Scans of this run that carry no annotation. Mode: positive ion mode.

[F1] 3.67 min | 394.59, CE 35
# MZ,Relative
313.228,100

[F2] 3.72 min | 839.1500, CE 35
# MZ,Relative
506.855,73
595.576,100

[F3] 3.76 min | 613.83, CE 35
# MZ,Relative
249.442,100

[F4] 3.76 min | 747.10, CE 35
# MZ,Relative
505.354,26
596.908,100
682.313,52

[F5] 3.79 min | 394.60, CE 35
# MZ,Relative
269.292,100

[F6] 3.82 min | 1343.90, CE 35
# MZ,Relative
374.854,27
554.575,27
714.208,100
810.610,13
1293.161,10

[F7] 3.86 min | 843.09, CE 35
# MZ,Relative
379.402,100

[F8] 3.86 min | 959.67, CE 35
# MZ,Relative
759.798,100

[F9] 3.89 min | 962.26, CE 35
# MZ,Relative
576.202,100
750.367,57
789.121,61

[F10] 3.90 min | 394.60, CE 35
# MZ,Relative
360.295,100

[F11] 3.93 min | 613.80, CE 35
# MZ,Relative
206.904,61
257.528,100

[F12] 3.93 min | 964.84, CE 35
# MZ,Relative
471.152,100

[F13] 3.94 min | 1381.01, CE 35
# MZ,Relative
949.824,65
1140.422,100

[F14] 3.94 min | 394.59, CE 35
# MZ,Relative
272.291,100

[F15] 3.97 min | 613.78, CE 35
# MZ,Relative
228.191,100
240.960,93

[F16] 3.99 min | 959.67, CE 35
# MZ,Relative
480.761,100

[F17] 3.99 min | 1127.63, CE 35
# MZ,Relative
513.947,100
874.158,80

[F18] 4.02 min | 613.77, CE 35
# MZ,Relative
290.452,100

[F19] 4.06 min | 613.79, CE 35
# MZ,Relative
377.393,100
517.237,43

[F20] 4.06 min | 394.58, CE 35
# MZ,Relative
203.761,100

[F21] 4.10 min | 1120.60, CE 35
# MZ,Relative
947.238,100
1108.797,94

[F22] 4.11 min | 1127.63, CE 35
# MZ,Relative
739.266,100
1023.866,65

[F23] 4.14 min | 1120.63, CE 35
# MZ,Relative
649.092,100

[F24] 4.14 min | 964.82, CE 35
# MZ,Relative
688.705,100
934.273,31

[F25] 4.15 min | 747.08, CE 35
# MZ,Relative
291.408,34
413.493,17
457.112,100

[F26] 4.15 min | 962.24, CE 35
# MZ,Relative
275.079,45
474.678,44
818.256,45
871.386,30
890.123,100

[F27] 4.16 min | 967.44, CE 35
# MZ,Relative
771.943,17
809.124,100

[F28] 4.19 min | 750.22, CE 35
# MZ,Relative
330.577,100

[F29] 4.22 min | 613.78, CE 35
# MZ,Relative
310.226,100

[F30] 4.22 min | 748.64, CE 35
# MZ,Relative
405.226,100

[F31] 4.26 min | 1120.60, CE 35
# MZ,Relative
987.930,100

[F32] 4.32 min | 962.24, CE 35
# MZ,Relative
259.098,100

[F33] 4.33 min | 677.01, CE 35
# MZ,Relative
488.352,100

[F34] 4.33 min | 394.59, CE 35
# MZ,Relative
183.774,100

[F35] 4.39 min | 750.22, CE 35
# MZ,Relative
676.213,100
693.246,17

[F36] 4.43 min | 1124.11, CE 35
# MZ,Relative
617.907,100

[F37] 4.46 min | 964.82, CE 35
# MZ,Relative
523.740,100

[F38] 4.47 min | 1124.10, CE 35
# MZ,Relative
1027.587,100

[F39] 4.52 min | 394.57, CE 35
# MZ,Relative
372.445,100

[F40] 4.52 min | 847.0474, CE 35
# MZ,Relative
522.668,100
787.404,19

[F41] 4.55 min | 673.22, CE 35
# MZ,Relative
200.945,100

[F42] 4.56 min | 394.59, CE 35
# MZ,Relative
216.554,100

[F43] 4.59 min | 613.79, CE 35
# MZ,Relative
351.972,34
412.337,100
565.417,40

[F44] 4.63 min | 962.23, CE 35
# MZ,Relative
465.855,100
701.715,23

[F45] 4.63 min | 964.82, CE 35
# MZ,Relative
371.026,91
548.605,73
877.107,100

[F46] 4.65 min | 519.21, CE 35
# MZ,Relative
284.325,34
313.202,100
328.492,26

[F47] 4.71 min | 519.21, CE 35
# MZ,Relative
209.106,50
306.588,100
429.396,64
502.161,57

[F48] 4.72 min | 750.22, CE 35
# MZ,Relative
393.909,100
662.483,58
700.883,31

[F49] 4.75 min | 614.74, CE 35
# MZ,Relative
420.209,100
566.021,12

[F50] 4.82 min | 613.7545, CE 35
# MZ,Relative
458.193,100

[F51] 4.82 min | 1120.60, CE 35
# MZ,Relative
430.222,100
645.858,43

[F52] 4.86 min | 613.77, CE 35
# MZ,Relative
530.674,100

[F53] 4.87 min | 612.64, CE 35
# MZ,Relative
469.478,33
526.318,100

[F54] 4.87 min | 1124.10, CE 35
# MZ,Relative
911.736,100
1073.706,39

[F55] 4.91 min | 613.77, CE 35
# MZ,Relative
294.679,100

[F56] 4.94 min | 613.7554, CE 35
# MZ,Relative
161.310,100
408.364,33

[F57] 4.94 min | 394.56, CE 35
# MZ,Relative
244.897,100

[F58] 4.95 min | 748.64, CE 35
# MZ,Relative
411.987,100

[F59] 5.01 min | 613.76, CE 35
# MZ,Relative
246.783,66
427.927,100

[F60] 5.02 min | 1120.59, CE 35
# MZ,Relative
421.579,100

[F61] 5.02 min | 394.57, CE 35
# MZ,Relative
230.385,100

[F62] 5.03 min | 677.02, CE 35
# MZ,Relative
571.823,100

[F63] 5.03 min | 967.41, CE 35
# MZ,Relative
662.794,93
888.940,100

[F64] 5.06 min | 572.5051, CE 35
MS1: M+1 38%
# MZ,Relative
299.246,4
327.248,92
355.283,80
383.421,77
411.387,97
439.411,100

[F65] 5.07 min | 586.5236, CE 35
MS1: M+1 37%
# MZ,Relative
285.162,47
286.273,94
287.205,20
300.229,34
312.241,19
325.886,47
326.926,58
328.142,19
340.268,99
354.965,28
383.419,27
398.712,35
439.790,53
480.369,62
494.466,100
567.901,62
568.635,21
569.616,21

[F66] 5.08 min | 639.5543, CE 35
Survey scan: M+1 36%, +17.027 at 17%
# MZ,Relative
467.926,20
494.431,14
535.037,28
549.583,44
561.254,5
567.418,51
583.082,7
595.685,69
596.389,34
612.488,22
614.057,36
614.721,24
618.639,13
623.810,100
628.294,21
633.558,32

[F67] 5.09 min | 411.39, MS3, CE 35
# MZ,Relative
211.042,100

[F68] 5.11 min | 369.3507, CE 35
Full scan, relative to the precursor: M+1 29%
# MZ,Relative
135.140,29
147.052,54
161.090,35
165.040,17
175.046,23
179.039,24
189.218,28
201.222,30
203.169,73
215.166,28
219.214,25
229.213,29
243.156,100
247.302,27
257.240,77
259.248,73
273.312,67
285.028,17

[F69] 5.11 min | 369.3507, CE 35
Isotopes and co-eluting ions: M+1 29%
# MZ,Relative
135.081,26
147.070,24
161.049,22
162.074,27
175.070,19
180.187,24
190.181,30
204.234,24
233.290,38
234.139,36
243.245,36
244.263,100
257.188,28
259.317,23
260.184,21
288.310,21
329.148,24
329.953,15

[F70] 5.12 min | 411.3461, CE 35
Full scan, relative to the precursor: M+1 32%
# MZ,Relative
126.943,17
155.024,100
183.143,38
211.215,22
239.152,50
249.258,5
258.280,5
267.234,3
353.021,20
369.056,18
369.944,15
383.467,3
387.819,6
388.961,21

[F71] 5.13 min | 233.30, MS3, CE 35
# MZ,Relative
79.276,22
92.923,14
95.043,10
96.866,4
109.102,5
120.531,5
121.224,46
149.097,34
163.062,62
177.226,100
191.223,15

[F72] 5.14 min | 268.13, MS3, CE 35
# MZ,Relative
120.930,2
184.151,3
212.165,100
252.147,6

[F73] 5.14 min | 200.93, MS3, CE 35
# MZ,Relative
155.024,100
185.984,64

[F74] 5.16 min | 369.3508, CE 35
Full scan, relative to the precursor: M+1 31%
# MZ,Relative
134.977,33
147.065,34
149.108,26
161.125,46
175.098,28
178.952,16
189.158,46
203.234,32
215.200,39
217.200,38
219.074,19
229.147,27
233.185,56
243.279,100
247.224,25
259.246,66
273.312,45
287.316,62

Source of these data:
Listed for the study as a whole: food metagenome, blank sample
Instrument: LTQ-FT (Thermo Fisher Scientific)
Sample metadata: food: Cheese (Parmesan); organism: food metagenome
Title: Untargeted metabolome analysis of foods using LC-MS (1)
Accession: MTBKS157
